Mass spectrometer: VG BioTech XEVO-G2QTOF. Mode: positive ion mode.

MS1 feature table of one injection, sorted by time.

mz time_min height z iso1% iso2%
1375.333 3.55 4.6e2 1 63 30
182.985 3.55 2.8e2 - - -
149.095 3.56 4.3e2 - - -
392.076 3.56 3.3e2 - - -
225.149 3.56 6.3e2 - - -
189.127 3.56 6.1e2 - - -
111.020 3.56 4.9e2 - - -
163.111 3.56 4.1e2 - - -
699.649 3.56 3.5e2 - - -
1347.368 3.56 3.0e2 - - -
135.116 3.56 2.7e2 - - -
440.115 3.56 2.9e2 - - -
110.019 3.57 3.5e2 - - -
1181.300 3.57 5.3e2 - - -
163.113 3.57 3.1e2 - - -
158.003 3.57 3.0e2 - - -
160.079 3.57 3.2e2 - - -
758.212 3.57 3.3e2 - - -
698.630 3.58 5.2e2 - - -
698.639 3.58 4.7e2 - - -
699.638 3.58 4.6e2 - - -
1346.350 3.58 4.8e2 - - -
1181.296 3.58 4.7e2 - - -
1373.355 3.58 4.9e2 - - -
699.125 3.58 3.1e2 1 55 -
1375.339 3.58 3.0e2 - - -
225.148 3.59 3.1e2 - - -
844.290 3.59 3.2e2 1 60 -
844.302 3.59 3.8e2 1 50 -
432.260 3.59 2.9e2 - - -
485.145 3.59 2.6e2 - - -
147.044 3.60 5.5e2 - - -
810.242 3.60 4.4e2 - - -
322.104 3.60 2.8e2 - - -
865.215 3.60 3.4e2 - - -
175.145 3.60 2.7e2 - - -
810.264 3.60 5.2e2 - - -
471.151 3.60 4.5e2 - - -
865.231 3.61 3.2e2 - - -
809.274 3.61 5.0e2 - - -
